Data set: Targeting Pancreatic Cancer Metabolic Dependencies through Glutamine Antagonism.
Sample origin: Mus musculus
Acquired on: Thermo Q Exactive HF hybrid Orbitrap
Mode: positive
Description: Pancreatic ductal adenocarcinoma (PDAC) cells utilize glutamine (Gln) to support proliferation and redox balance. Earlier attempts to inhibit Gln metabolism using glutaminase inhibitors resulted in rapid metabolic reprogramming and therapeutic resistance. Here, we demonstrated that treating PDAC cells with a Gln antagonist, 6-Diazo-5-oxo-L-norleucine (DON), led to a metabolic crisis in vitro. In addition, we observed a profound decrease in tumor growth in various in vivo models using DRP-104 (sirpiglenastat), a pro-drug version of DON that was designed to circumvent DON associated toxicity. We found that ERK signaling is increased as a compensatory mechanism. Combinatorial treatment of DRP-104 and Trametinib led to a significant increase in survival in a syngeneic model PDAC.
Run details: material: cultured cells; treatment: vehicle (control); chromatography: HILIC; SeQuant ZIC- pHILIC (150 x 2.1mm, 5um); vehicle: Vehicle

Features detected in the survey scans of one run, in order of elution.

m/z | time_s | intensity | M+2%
212.0383 | 207 | 1.3e5 | -
487.9503 | 207 | 1.1e5 | -
211.3655 | 207 | 5.9e4 | -
419.3144 | 207 | 5.6e4 | -
122.0304 | 207 | 4.8e4 | -
212.8277 | 207 | 4.7e4 | -
121.9997 | 207 | 4.1e4 | -
755.5758 | 207 | 3.9e4 | -
780.5874 | 207 | 3.7e4 | -
692.5207 | 207 | 3.6e4 | -
132.1017 | 207 | 3.5e4 | -
676.4898 | 207 | 3.1e4 | -
705.5594 | 207 | 3.0e4 | -
78.0598 | 208 | 1.5e5 | -
121.9645 | 208 | 1.4e5 | -
78.0717 | 208 | 1.4e5 | -
186.1121 | 208 | 7.3e4 | -
839.6325 | 208 | 7.2e4 | -
139.0500 | 208 | 4.8e4 | -
610.5387 | 208 | 4.6e4 | -
229.1543 | 208 | 4.0e4 | -
78.0640 | 208 | 3.4e4 | -
121.9855 | 209 | 2.1e5 | -
213.0947 | 209 | 1.8e5 | -
194.0843 | 209 | 1.6e5 | -
706.5916 | 209 | 4.6e4 | -
137.0707 | 209 | 4.5e4 | -
187.1267 | 209 | 4.2e4 | -
598.5748 | 209 | 3.7e4 | -
121.9675 | 209 | 3.6e4 | -
721.5557 | 209 | 3.5e4 | -
211.9828 | 209 | 3.5e4 | -
520.5074 | 209 | 3.4e4 | -
78.0813 | 211 | 1.5e5 | -
122.0086 | 211 | 1.5e5 | -
78.0708 | 211 | 1.4e5 | -
612.5540 | 211 | 9.6e4 | -
186.1124 | 211 | 7.8e4 | -
78.0933 | 211 | 6.3e4 | -
235.0799 | 211 | 6.1e4 | -
756.5880 | 211 | 5.8e4 | -
396.1757 | 211 | 5.4e4 | -
254.2472 | 211 | 5.0e4 | -
672.6112 | 211 | 4.9e4 | -
487.7686 | 211 | 3.3e4 | -
78.0589 | 212 | 1.6e5 | -
157.1698 | 212 | 1.5e5 | -
749.6200 | 212 | 1.2e5 | -
267.1445 | 212 | 9.3e4 | -
115.0948 | 212 | 6.9e4 | -
121.9402 | 212 | 5.5e4 | -
791.5595 | 212 | 3.9e4 | -
778.5714 | 212 | 3.6e4 | -
584.5233 | 212 | 3.6e4 | -
121.9616 | 213 | 1.6e5 | -
207.1226 | 213 | 4.3e4 | -
810.6789 | 213 | 4.2e4 | -
78.0580 | 215 | 1.4e5 | -
646.6116 | 215 | 8.8e4 | -
581.5484 | 215 | 6.7e4 | -
383.9868 | 215 | 5.3e4 | -
250.0505 | 216 | 1.3e5 | -
423.1815 | 216 | 1.2e5 | -
222.0524 | 216 | 9.8e4 | -
395.3984 | 216 | 3.9e4 | -
102.1280 | 216 | 3.8e4 | -
166.0860 | 216 | 3.8e4 | -
121.9999 | 216 | 3.8e4 | -
818.6029 | 216 | 3.7e4 | -
637.5747 | 216 | 3.3e4 | -
228.1784 | 217 | 7.6e4 | -
613.5578 | 217 | 5.7e4 | -
78.0916 | 217 | 5.7e4 | -
162.0581 | 217 | 3.5e4 | -
488.1193 | 217 | 3.2e4 | -
121.9835 | 219 | 2.1e5 | -
262.0461 | 219 | 1.8e5 | -
638.5692 | 219 | 1.2e5 | -
705.5901 | 219 | 8.4e4 | -
776.6063 | 219 | 5.6e4 | -
826.6648 | 219 | 4.0e4 | -
353.2061 | 219 | 3.7e4 | -
336.1798 | 219 | 3.1e4 | -
122.0061 | 220 | 1.5e5 | -
198.0522 | 220 | 1.4e5 | -
263.9804 | 220 | 1.0e5 | -
125.0709 | 220 | 7.3e4 | -
78.0471 | 220 | 5.5e4 | -
764.5964 | 220 | 4.4e4 | -
870.6907 | 220 | 4.0e4 | -
631.6194 | 220 | 3.9e4 | -
113.1075 | 220 | 3.6e4 | -
129.1021 | 220 | 3.5e4 | -
78.0697 | 221 | 1.4e5 | -
841.6486 | 221 | 5.0e4 | -
155.1064 | 221 | 4.9e4 | -
694.5627 | 221 | 4.4e4 | -
511.3763 | 221 | 4.3e4 | -
563.5381 | 221 | 4.2e4 | -
640.5853 | 221 | 4.1e4 | -
158.0810 | 221 | 3.3e4 | -
151.0864 | 221 | 3.2e4 | -
107.0704 | 221 | 3.2e4 | -
515.4113 | 221 | 3.1e4 | -
121.9621 | 222 | 1.5e5 | -
78.0477 | 222 | 5.8e4 | -
122.0285 | 222 | 5.0e4 | -
121.9396 | 222 | 4.9e4 | -
315.2999 | 222 | 4.2e4 | -
138.0660 | 222 | 3.6e4 | -
385.9844 | 222 | 3.6e4 | -
782.6012 | 222 | 2.9e4 | -
78.0808 | 223 | 1.4e5 | -
759.6070 | 223 | 9.3e4 | -
217.1541 | 223 | 3.2e4 | -
749.6191 | 225 | 1.2e5 | -
97.0763 | 225 | 4.9e4 | -
607.5643 | 225 | 3.7e4 | -
121.9768 | 225 | 3.6e4 | -
445.1636 | 226 | 7.9e4 | -
190.1072 | 226 | 4.5e4 | -
272.9395 | 228 | 1.1e5 | -
628.6008 | 228 | 4.4e4 | -
121.9571 | 228 | 4.2e4 | -
332.9633 | 228 | 4.2e4 | -
147.0550 | 228 | 4.1e4 | -
620.5957 | 228 | 3.9e4 | -
127.0726 | 228 | 3.1e4 | -
821.6213 | 228 | 3.1e4 | -
758.6032 | 229 | 1.5e5 | -
78.0582 | 229 | 1.5e5 | -
212.1511 | 229 | 1.0e5 | -
487.9445 | 229 | 9.1e4 | -
168.9928 | 229 | 4.8e4 | -
331.0015 | 229 | 4.0e4 | -
844.6745 | 229 | 3.4e4 | -
399.3457 | 229 | 3.2e4 | -
132.1017 | 229 | 3.2e4 | -
242.2837 | 229 | 3.1e4 | -
103.9557 | 231 | 1.2e5 | -
89.0602 | 231 | 8.7e4 | -
136.0616 | 231 | 7.6e4 | -
396.9004 | 231 | 6.3e4 | -
72.0814 | 231 | 4.2e4 | -
577.5170 | 231 | 4.0e4 | -
78.0535 | 231 | 3.8e4 | -
270.3149 | 232 | 1.5e5 | -
121.9630 | 232 | 1.4e5 | -
78.0704 | 232 | 1.2e5 | -
168.1228 | 232 | 5.4e4 | -
729.5604 | 232 | 5.2e4 | -
611.5590 | 232 | 5.2e4 | -
122.0286 | 232 | 4.1e4 | -
332.3304 | 232 | 4.1e4 | -
799.6024 | 232 | 3.3e4 | -
415.0413 | 232 | 3.2e4 | -
78.0878 | 232 | 3.1e4 | -
78.0817 | 233 | 1.2e5 | -
78.0587 | 233 | 1.2e5 | -
169.0758 | 233 | 1.1e5 | -
121.9875 | 233 | 5.5e4 | -
143.0813 | 233 | 4.8e4 | -
207.1418 | 233 | 4.1e4 | -
398.8985 | 233 | 3.9e4 | -
366.2096 | 233 | 3.4e4 | -
188.1277 | 233 | 3.3e4 | -
212.0388 | 235 | 8.5e4 | -
78.0934 | 235 | 5.6e4 | -
121.9647 | 235 | 5.5e4 | -
249.1844 | 235 | 4.3e4 | -
420.3753 | 235 | 3.9e4 | -
120.0557 | 235 | 3.1e4 | -
487.7638 | 235 | 3.1e4 | -
271.3182 | 236 | 4.0e4 | -
764.5961 | 236 | 3.7e4 | -
121.9849 | 237 | 1.8e5 | -
78.0823 | 237 | 1.0e5 | -
151.0322 | 237 | 3.2e4 | -
121.9825 | 238 | 1.8e5 | -
302.3045 | 238 | 1.5e5 | -
78.0802 | 238 | 1.3e5 | -
136.0214 | 238 | 3.3e4 | -
353.2061 | 238 | 3.2e4 | -
399.3457 | 238 | 3.0e4 | -
122.0053 | 240 | 1.3e5 | -
78.0688 | 240 | 1.1e5 | -
130.0862 | 240 | 8.0e4 | -
78.0924 | 240 | 5.7e4 | -
823.6373 | 240 | 3.8e4 | -
835.6017 | 240 | 3.4e4 | -
608.4628 | 240 | 3.1e4 | -
244.1327 | 240 | 3.1e4 | -
689.5569 | 240 | 3.0e4 | -
257.1490 | 241 | 1.0e5 | -
137.0707 | 241 | 6.0e4 | -
86.0605 | 243 | 1.6e5 | -
355.0625 | 243 | 1.0e5 | -
181.1082 | 243 | 9.6e4 | -
791.6237 | 243 | 7.9e4 | -
134.0811 | 243 | 4.7e4 | -
122.0269 | 243 | 4.3e4 | -
110.0602 | 243 | 3.8e4 | -
780.5872 | 243 | 3.5e4 | -
180.1017 | 243 | 3.2e4 | -
242.2836 | 243 | 3.1e4 | -
237.1228 | 243 | 2.9e4 | -
121.9812 | 244 | 1.5e5 | -
113.0710 | 244 | 5.2e4 | -
210.0825 | 246 | 3.0e4 | -
298.0961 | 247 | 7.3e4 | -
121.9606 | 247 | 6.5e4 | -
183.0043 | 247 | 5.1e4 | -
257.1642 | 247 | 4.9e4 | -
666.6011 | 247 | 3.7e4 | -
216.0619 | 247 | 3.6e4 | -
150.0582 | 247 | 3.1e4 | -
705.5879 | 249 | 8.0e4 | -
121.9980 | 249 | 2.9e4 | -
78.0799 | 250 | 1.2e5 | -
78.0688 | 250 | 1.2e5 | -
192.0686 | 250 | 1.0e5 | -
174.0547 | 250 | 6.3e4 | -
133.0357 | 250 | 4.2e4 | -
731.6041 | 250 | 3.8e4 | -
155.0701 | 250 | 3.4e4 | -
318.1692 | 250 | 3.3e4 | -
217.1542 | 250 | 3.3e4 | -
243.2063 | 252 | 4.0e4 | -
211.3654 | 252 | 3.7e4 | -
72.0814 | 252 | 3.6e4 | -
142.1225 | 253 | 3.0e4 | -
211.1188 | 254 | 8.9e4 | -
279.0902 | 254 | 7.2e4 | -
121.9916 | 254 | 5.4e4 | -
169.0721 | 254 | 4.1e4 | -
122.0136 | 254 | 3.8e4 | -
771.5712 | 254 | 3.4e4 | -
777.6481 | 254 | 3.0e4 | -
78.0620 | 256 | 3.8e4 | -
78.0577 | 257 | 1.7e5 | -
78.0693 | 257 | 1.6e5 | -
182.0482 | 257 | 4.9e4 | -
186.2213 | 257 | 4.5e4 | -
170.0644 | 257 | 3.4e4 | -
123.3780 | 259 | 2.0e5 | -
78.0818 | 259 | 1.8e5 | -
78.0339 | 259 | 8.5e4 | -
78.0466 | 259 | 7.1e4 | -
237.9106 | 259 | 6.6e4 | -
89.0714 | 259 | 5.2e4 | -
78.0848 | 259 | 4.6e4 | -
828.6807 | 259 | 4.5e4 | -
764.5956 | 259 | 3.7e4 | -
123.1037 | 260 | 1.9e5 | -
487.9462 | 260 | 1.4e5 | -
123.0745 | 260 | 8.8e4 | -
703.5445 | 260 | 6.3e4 | -
706.5915 | 260 | 6.3e4 | -
368.4241 | 260 | 4.0e4 | -
78.0236 | 260 | 4.0e4 | -
487.9406 | 262 | 1.7e5 | -
78.0715 | 262 | 1.1e5 | -
122.0283 | 262 | 9.2e4 | -
121.9939 | 262 | 8.1e4 | -
78.0842 | 262 | 7.5e4 | -
121.9907 | 262 | 7.1e4 | -
121.9684 | 262 | 6.7e4 | -
78.0935 | 262 | 6.4e4 | -
78.0357 | 262 | 5.6e4 | -
750.6252 | 262 | 5.6e4 | -
122.0234 | 262 | 5.2e4 | -
216.8601 | 262 | 5.2e4 | -
78.0869 | 262 | 4.7e4 | -
164.0817 | 264 | 2.0e5 | -
121.9856 | 264 | 2.0e5 | -
122.7341 | 264 | 1.7e5 | -
78.0707 | 264 | 1.3e5 | -
121.9867 | 264 | 1.2e5 | -
121.9390 | 264 | 8.6e4 | -
298.3460 | 264 | 8.6e4 | -
488.1217 | 264 | 6.0e4 | -
78.0880 | 264 | 5.1e4 | -
267.1334 | 264 | 3.9e4 | -
87.3309 | 264 | 3.6e4 | -
221.4799 | 264 | 3.4e4 | -
78.0696 | 265 | 2.0e5 | -
78.0583 | 265 | 1.8e5 | -
78.0583 | 265 | 1.7e5 | -
122.7597 | 265 | 1.6e5 | -
648.6268 | 265 | 1.5e5 | -
123.3520 | 265 | 1.4e5 | -
78.0467 | 265 | 9.3e4 | -
705.5871 | 265 | 9.0e4 | -
105.0449 | 265 | 7.9e4 | -
487.7601 | 265 | 6.4e4 | -
631.6189 | 265 | 4.5e4 | -
93.8181 | 265 | 4.4e4 | -
471.1039 | 265 | 3.9e4 | -
146.0599 | 265 | 3.6e4 | -
281.1489 | 265 | 3.5e4 | -
310.0405 | 265 | 3.2e4 | -
78.0795 | 267 | 2.3e5 | -
122.0023 | 267 | 1.8e5 | -
78.0566 | 267 | 1.6e5 | -
815.6958 | 267 | 1.5e5 | -
78.0676 | 267 | 1.4e5 | -
78.0785 | 267 | 1.4e5 | -
144.0653 | 267 | 1.1e5 | -
121.9879 | 267 | 9.5e4 | -
121.9658 | 267 | 8.4e4 | -
355.2873 | 267 | 7.7e4 | -
78.0912 | 267 | 7.5e4 | -
121.9737 | 267 | 7.3e4 | -
803.6692 | 267 | 6.6e4 | -
78.0610 | 267 | 5.9e4 | -
122.0101 | 267 | 5.9e4 | -
122.0164 | 267 | 5.4e4 | -
93.8199 | 267 | 5.0e4 | -
121.9159 | 267 | 4.9e4 | -
121.9295 | 267 | 4.0e4 | -
120.0480 | 267 | 3.9e4 | -
755.5752 | 267 | 3.6e4 | -
78.0682 | 268 | 2.2e5 | -
487.9332 | 268 | 1.9e5 | -
78.0340 | 268 | 9.2e4 | -
121.9982 | 268 | 9.1e4 | -
121.9379 | 268 | 8.8e4 | -
121.9770 | 268 | 8.5e4 | -
123.0024 | 268 | 8.3e4 | -
122.0092 | 268 | 7.9e4 | -
121.9543 | 268 | 7.8e4 | -
81.0533 | 268 | 6.9e4 | -
78.0827 | 268 | 6.9e4 | -
78.0854 | 268 | 6.7e4 | -
844.6741 | 268 | 4.6e4 | -
870.6920 | 268 | 4.2e4 | -
611.6186 | 268 | 3.4e4 | -
122.0271 | 270 | 1.1e5 | -
123.0727 | 270 | 1.0e5 | -
78.0463 | 270 | 1.0e5 | -
488.1146 | 270 | 7.4e4 | -
213.0930 | 270 | 7.0e4 | -
734.6008 | 270 | 6.6e4 | -
799.6668 | 270 | 4.2e4 | -
78.1145 | 270 | 4.0e4 | -
78.0915 | 271 | 1.3e5 | -
78.0342 | 271 | 1.0e5 | -
78.0743 | 271 | 9.4e4 | -
78.0599 | 271 | 8.6e4 | -
78.0620 | 271 | 5.5e4 | -
802.6282 | 271 | 5.3e4 | -
647.6149 | 271 | 4.6e4 | -
147.0551 | 271 | 4.6e4 | -
611.5589 | 271 | 3.3e4 | -
409.1823 | 271 | 3.3e4 | -
199.1802 | 271 | 3.1e4 | -
78.0691 | 272 | 1.9e5 | -
125.0554 | 272 | 1.0e5 | -
120.0657 | 272 | 9.3e4 | -
125.1072 | 272 | 6.8e4 | -
122.8304 | 272 | 5.0e4 | -
792.6083 | 272 | 4.3e4 | -
271.3180 | 272 | 4.1e4 | -
169.0720 | 272 | 3.9e4 | -
78.0572 | 273 | 2.3e5 | -
749.6217 | 273 | 1.5e5 | -
97.0400 | 273 | 9.9e4 | -
78.0751 | 273 | 8.6e4 | -
816.7005 | 273 | 8.5e4 | -
121.9894 | 273 | 8.3e4 | -
630.6162 | 273 | 7.6e4 | -
122.0068 | 275 | 1.7e5 | -
78.0587 | 275 | 8.2e4 | -
78.0732 | 275 | 6.6e4 | -
143.0813 | 275 | 5.6e4 | -
78.0931 | 275 | 5.2e4 | -
217.1068 | 275 | 4.9e4 | -
78.0616 | 275 | 4.7e4 | -
121.9171 | 275 | 4.4e4 | -
78.0350 | 275 | 3.8e4 | -
777.6468 | 275 | 3.4e4 | -
78.0575 | 276 | 1.9e5 | -
816.6427 | 276 | 1.8e5 | -
78.0809 | 276 | 1.3e5 | -
761.6224 | 276 | 7.5e4 | -
121.9907 | 276 | 4.9e4 | -
691.5443 | 276 | 4.4e4 | -
78.0808 | 277 | 1.8e5 | -
822.6339 | 277 | 4.5e4 | -
335.1295 | 277 | 3.7e4 | -
151.0963 | 277 | 3.3e4 | -
675.5417 | 277 | 3.3e4 | -
282.1189 | 279 | 8.7e4 | -
383.3300 | 279 | 4.2e4 | -
216.0619 | 279 | 3.6e4 | -
107.0606 | 279 | 3.3e4 | -
598.5751 | 280 | 4.3e4 | -
263.0956 | 280 | 4.2e4 | -
78.0681 | 281 | 1.1e5 | -
86.0453 | 281 | 6.1e4 | -
